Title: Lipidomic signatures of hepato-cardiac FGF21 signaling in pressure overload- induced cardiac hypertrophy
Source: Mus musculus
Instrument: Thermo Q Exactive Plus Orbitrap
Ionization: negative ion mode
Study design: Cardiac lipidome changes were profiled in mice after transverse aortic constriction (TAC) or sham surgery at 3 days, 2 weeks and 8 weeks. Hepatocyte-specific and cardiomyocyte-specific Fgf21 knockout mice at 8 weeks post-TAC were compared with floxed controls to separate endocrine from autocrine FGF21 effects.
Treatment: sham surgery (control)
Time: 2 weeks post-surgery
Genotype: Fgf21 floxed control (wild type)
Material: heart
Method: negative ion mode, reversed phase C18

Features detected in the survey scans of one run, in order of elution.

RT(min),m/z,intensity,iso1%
6.32,797.535,1.9e5,58
6.32,531.350,1.9e5,-
6.32,846.530,1.8e5,-
6.32,311.169,1.8e5,-
6.32,220.887,1.5e5,-
6.32,152.996,1.5e5,-
6.32,233.004,1.4e5,-
6.32,297.163,1.3e5,-
6.32,183.933,1.3e5,-
6.32,339.200,1.1e5,-
6.32,528.239,1.1e5,-
6.32,887.437,1.0e5,-
6.32,505.351,8.9e4,-
6.32,183.006,8.8e4,-
6.32,861.543,8.3e4,-
6.32,525.239,7.6e4,-
6.32,586.297,7.6e4,-
6.32,591.048,7.0e4,-
6.32,305.004,6.8e4,-
6.32,477.018,6.5e4,-
6.34,530.271,2.7e5,40
6.34,180.972,2.5e5,-
6.34,192.928,2.5e5,-
6.34,178.977,1.5e5,-
6.34,760.492,1.4e5,-
6.34,820.515,1.2e5,55
6.34,531.238,1.1e5,-
6.34,766.541,9.3e4,-
6.34,936.456,7.4e4,-
6.34,653.045,7.2e4,-
6.34,345.018,6.7e4,-
6.34,603.048,6.7e4,-
6.34,795.519,6.4e4,-
6.35,206.972,2.7e5,-
6.35,694.482,2.0e5,-
6.35,209.004,1.2e5,-
6.35,950.484,1.1e5,-
6.35,212.997,1.0e5,-
6.36,187.977,2.1e5,-
6.36,221.024,9.7e4,-
6.36,637.050,9.1e4,-
6.36,154.973,8.7e4,-
6.38,687.545,2.0e5,-
6.38,336.993,1.1e5,-
6.38,180.991,7.8e4,-
6.38,491.034,7.3e4,-
6.38,297.017,6.5e4,-
6.38,269.005,6.5e4,-
6.39,918.548,1.8e5,63
6.39,547.021,1.4e5,-
6.39,239.014,1.0e5,-
6.39,501.036,1.0e5,-
6.39,391.002,9.1e4,-
6.39,171.006,8.7e4,-
6.39,675.047,8.6e4,-
6.39,230.988,7.1e4,-
6.40,792.526,2.2e5,-
6.40,834.567,1.7e5,-
6.40,695.486,1.1e5,-
6.40,198.941,9.1e4,-
6.40,164.894,9.1e4,-
6.40,611.034,8.8e4,-
6.41,841.537,2.0e5,-
6.41,159.892,1.5e5,-
6.41,415.021,1.1e5,-
6.41,431.016,1.0e5,-
6.42,687.535,2.5e5,-
6.42,161.893,1.1e5,-
6.42,465.018,1.1e5,-
6.42,190.887,9.7e4,-
6.42,1001.492,9.5e4,-
6.43,790.520,2.3e5,-
6.43,712.493,1.7e5,57
6.43,333.018,1.4e5,-
6.44,867.551,2.2e5,-
6.44,808.551,1.7e5,-
6.44,849.743,1.4e5,-
6.44,842.528,1.1e5,-
6.44,293.176,1.1e5,-
6.44,202.939,1.1e5,-
6.44,615.045,1.0e5,-
6.44,212.518,7.8e4,-
6.45,904.512,2.4e5,-
6.45,855.574,2.0e5,-
6.45,774.525,1.2e5,-
6.45,846.565,1.1e5,-
6.45,187.096,7.9e4,-
6.46,160.891,1.7e5,-
6.47,919.551,1.6e5,-
6.47,543.046,1.0e5,-
6.47,164.894,8.8e4,-
6.48,387.027,1.5e5,-
6.48,347.034,9.9e4,-
6.49,918.445,2.2e5,-
6.49,800.524,1.6e5,-
6.49,401.043,7.6e4,-
6.50,870.439,2.2e5,-
6.50,162.892,2.0e5,-
6.50,351.009,1.4e5,-
6.50,451.039,1.2e5,-
6.50,675.047,9.0e4,-
6.50,509.024,8.7e4,-
6.50,233.154,8.3e4,-
6.50,208.983,8.1e4,-
6.50,435.027,7.7e4,-
6.50,549.017,7.2e4,-
6.52,871.442,1.9e5,-
6.52,812.525,1.4e5,-
6.52,469.030,1.4e5,-
6.52,201.940,1.2e5,-
6.52,639.029,8.9e4,-
6.52,629.025,8.6e4,-
6.52,280.986,8.2e4,-
6.52,503.016,8.2e4,-
6.52,171.019,6.8e4,-
6.52,565.012,6.4e4,-
6.53,998.491,2.8e5,-
6.53,565.049,1.3e5,-
6.53,339.009,1.2e5,-
6.53,206.972,1.0e5,-
6.53,419.033,1.0e5,-
6.53,501.036,9.9e4,-
6.53,483.045,8.8e4,-
6.53,623.034,8.5e4,-
6.53,607.023,6.3e4,-
6.54,214.993,9.5e4,-
6.54,180.972,9.2e4,-
6.54,293.176,9.1e4,-
6.54,230.987,6.5e4,-
6.54,158.892,6.4e4,-
6.55,341.004,1.5e5,-
6.55,173.925,1.5e5,-
6.55,204.939,1.3e5,-
6.55,187.977,1.1e5,-
6.55,447.028,1.1e5,-
6.55,433.012,9.9e4,-
6.55,197.002,9.4e4,-
6.55,716.504,9.0e4,-
6.55,279.006,8.1e4,-
6.55,195.006,7.5e4,-
6.55,255.006,7.2e4,-
6.55,217.009,6.5e4,-
6.55,427.021,6.4e4,-
6.56,383.016,1.0e5,-
6.56,583.040,8.8e4,-
6.56,395.015,8.7e4,-
6.56,417.017,8.6e4,-
6.56,505.012,8.4e4,-
6.56,319.002,8.1e4,-
6.56,451.003,7.6e4,-
6.56,573.038,7.4e4,-
6.56,679.059,6.7e4,-
6.56,457.031,6.7e4,-
6.56,637.050,6.4e4,-
6.57,617.044,6.3e4,-
6.57,673.032,6.3e4,-
6.57,823.569,6.2e4,-
6.58,373.011,1.5e5,-
6.58,353.025,9.6e4,-
6.58,164.996,8.8e4,-
6.58,192.988,8.6e4,-
6.58,162.998,8.5e4,-
6.58,569.024,8.0e4,-
6.58,363.009,6.9e4,-
6.59,342.855,1.6e5,-
6.59,789.529,1.5e5,-
6.59,305.023,1.2e5,-
6.59,369.000,1.0e5,-
6.59,176.997,9.5e4,-
6.59,308.998,9.3e4,-
6.59,365.025,8.4e4,-
6.59,194.923,7.5e4,-
6.59,619.022,7.4e4,-
6.59,236.995,7.3e4,-
6.59,513.036,6.8e4,-
6.59,875.565,6.6e4,-
6.59,467.014,6.3e4,-
6.60,539.035,7.7e4,-
6.60,331.003,7.7e4,-
6.60,440.999,6.8e4,-
6.60,473.005,6.7e4,-
6.61,822.567,1.2e5,-
6.61,332.998,1.0e5,-
6.61,156.894,1.0e5,-
6.61,353.005,9.4e4,-
6.61,413.006,8.4e4,-
6.61,593.044,7.7e4,-
6.61,633.037,6.8e4,-
6.61,274.996,6.8e4,-
6.61,271.021,6.6e4,-
6.61,215.013,6.5e4,-
6.62,229.009,1.1e5,-
6.62,255.026,6.7e4,-
6.62,647.053,6.5e4,-
6.63,341.858,1.5e5,-
6.63,340.860,1.3e5,-
6.63,194.988,8.9e4,-
6.63,220.887,8.6e4,-
6.63,287.013,7.6e4,-
6.63,223.019,7.4e4,-
6.63,461.044,6.7e4,-
6.63,605.044,6.6e4,-
6.63,615.046,6.5e4,-
6.63,417.037,6.4e4,-
6.63,379.021,6.2e4,-
6.64,245.004,9.5e4,-
6.64,369.036,9.3e4,-
6.64,204.988,7.0e4,-
6.65,1025.507,1.9e5,70
6.65,241.010,1.6e5,-
6.65,226.994,1.2e5,-
6.65,247.000,1.1e5,-
6.65,1024.508,1.1e5,-
6.65,289.012,9.8e4,-
6.65,991.557,9.5e4,-
6.65,397.031,9.1e4,-
6.65,276.991,8.2e4,-
6.65,429.037,8.1e4,-
6.65,435.008,7.9e4,-
6.65,391.003,7.9e4,-
6.65,944.564,7.9e4,78
6.65,836.580,7.4e4,-
6.65,750.509,7.1e4,-
6.65,760.559,7.0e4,-
6.65,639.066,6.4e4,-
6.65,336.993,6.3e4,-
6.66,259.001,1.5e5,-
6.66,487.021,1.2e5,-
6.66,235.000,1.0e5,-
6.66,265.011,1.0e5,-
6.66,216.992,8.2e4,-
6.66,519.027,7.4e4,-
6.66,303.007,7.3e4,-
6.66,838.561,7.3e4,-
6.66,343.853,7.2e4,-
6.66,575.053,6.9e4,-
6.66,285.017,6.7e4,-
6.66,399.027,6.7e4,-
6.66,351.045,6.4e4,-
6.67,222.999,1.0e5,-
6.67,252.990,6.9e4,-
6.67,279.007,6.7e4,-
6.67,553.050,6.4e4,-
6.68,775.589,1.9e5,-
6.68,323.014,1.3e5,-
6.68,415.021,1.1e5,-
6.68,874.561,1.1e5,-
6.68,337.030,1.1e5,-
6.68,990.554,9.6e4,-
6.68,481.013,8.0e4,-
6.68,247.020,7.6e4,-
6.68,321.018,7.3e4,-
6.68,515.015,7.2e4,-
6.68,207.004,7.2e4,-
6.68,239.014,6.3e4,-
6.68,481.030,6.3e4,-
6.69,202.993,1.1e5,-
6.69,212.997,9.9e4,-
6.69,455.014,8.7e4,-
6.69,483.009,8.1e4,-
6.69,268.986,7.4e4,-
6.69,607.059,6.4e4,-
6.70,200.118,1.4e5,-
6.70,212.910,1.0e5,-
6.70,449.024,9.2e4,-
6.70,527.015,7.8e4,-
6.70,245.004,7.3e4,-
6.70,230.987,7.3e4,-
6.70,301.012,6.7e4,-
6.72,838.541,1.8e5,30
6.72,170.986,1.8e5,-
6.72,159.977,1.5e5,-
6.72,772.530,1.1e5,-
6.72,591.028,6.9e4,-
6.72,537.018,6.6e4,-
6.72,320.998,6.6e4,-
6.72,533.006,6.4e4,-
6.72,429.018,6.3e4,-
6.73,257.005,7.9e4,-
6.73,525.019,6.9e4,-
6.74,401.006,8.2e4,-
6.74,659.514,7.4e4,-
6.75,262.995,1.2e5,-
6.75,349.014,1.0e5,-
6.76,870.439,9.2e4,-
6.76,523.023,7.6e4,-
6.76,645.021,6.6e4,-
6.76,431.033,6.5e4,-
6.78,806.536,1.6e5,51
6.78,477.038,8.2e4,-
6.78,773.534,8.0e4,-
6.78,259.901,7.3e4,-
6.78,945.479,6.9e4,-
6.78,190.993,6.5e4,-
6.78,195.006,6.3e4,-
6.79,759.519,2.6e5,41
6.79,201.858,2.1e5,-
6.79,218.988,1.3e5,-
6.79,311.169,1.1e5,-
6.79,856.512,1.0e5,-
6.79,315.008,8.4e4,-
6.79,264.991,7.3e4,-
6.80,258.901,3.0e5,-
6.80,405.017,1.3e5,-
6.80,554.479,1.1e5,-
6.80,489.038,6.5e4,-
6.80,792.546,6.4e4,-
6.81,198.863,1.3e5,-
6.81,944.476,9.5e4,-
6.81,891.468,9.2e4,-
6.81,611.034,8.5e4,-
6.81,335.014,7.3e4,-
6.81,653.045,7.2e4,-
6.81,286.996,6.9e4,-
6.81,238.994,6.9e4,-
6.82,791.708,9.3e4,-
6.82,297.163,9.3e4,-
6.82,890.465,8.4e4,-
6.82,187.106,8.0e4,-
6.82,161.912,6.3e4,-
6.83,358.996,8.2e4,-
6.83,619.042,7.2e4,-
6.83,266.990,6.4e4,-
6.83,435.008,6.3e4,-
6.83,491.034,6.3e4,-
6.85,789.696,7.7e4,-
6.85,467.034,6.8e4,-
6.86,894.542,1.9e5,-
6.86,473.283,1.0e5,-
6.86,988.477,7.3e4,-
6.87,790.702,1.5e5,-
6.87,780.519,1.1e5,-
6.87,245.004,1.0e5,-
6.87,513.019,8.8e4,-
6.87,371.015,8.8e4,-
6.87,339.200,7.8e4,-
6.87,170.990,7.6e4,-
6.87,227.013,6.4e4,-
6.88,231.931,2.1e5,-
6.88,187.941,9.5e4,-
6.88,431.016,8.9e4,-
6.88,535.022,8.9e4,-
6.88,455.014,8.7e4,-
6.88,285.000,8.5e4,-
6.88,533.006,7.5e4,-
6.88,551.017,6.2e4,-
6.89,559.041,9.3e4,-
6.89,549.038,8.5e4,-
6.89,230.988,8.3e4,-
6.89,539.035,7.9e4,-
6.90,561.037,8.5e4,-
6.90,545.026,8.5e4,-
6.91,367.004,1.1e5,-
6.91,252.994,7.8e4,-
6.91,220.887,7.5e4,-
6.91,705.057,6.5e4,-
6.92,527.035,8.2e4,-
6.92,399.011,7.8e4,-
6.93,169.086,1.1e5,-
6.93,445.032,9.5e4,-
6.93,761.814,8.6e4,-
6.93,747.032,8.4e4,-
6.93,625.050,7.6e4,-
6.93,495.009,6.2e4,-
6.94,325.185,2.0e5,-
6.94,317.007,1.2e5,-
6.94,495.029,1.1e5,-
6.94,627.029,7.8e4,-
6.95,849.548,1.1e5,-
6.96,171.019,9.2e4,-
6.96,551.033,8.7e4,-
6.96,491.017,8.1e4,-
6.97,830.497,1.7e5,-
6.97,267.010,1.3e5,-
6.97,349.013,1.3e5,-
6.97,974.491,1.2e5,-
6.97,212.997,1.1e5,-
6.97,421.012,8.3e4,-
6.97,587.036,7.7e4,-
6.97,363.030,7.0e4,-
6.98,215.009,2.6e5,-
6.98,910.439,2.2e5,-
6.98,763.200,1.0e5,-
7.00,202.996,8.4e4,-
7.01,975.490,1.2e5,78
7.01,913.441,9.8e4,-
7.01,527.035,9.8e4,-
7.01,413.026,9.4e4,-
7.01,284.997,8.6e4,-
7.01,298.996,6.4e4,-
7.02,860.440,2.9e5,49
7.02,806.535,1.5e5,-
7.02,577.032,1.0e5,-
7.02,771.517,9.7e4,-
7.02,591.047,9.5e4,-
7.02,653.044,7.4e4,-
7.02,705.058,7.3e4,-
7.03,758.513,3.0e5,60
7.03,235.003,9.9e4,-
7.03,597.019,9.1e4,-
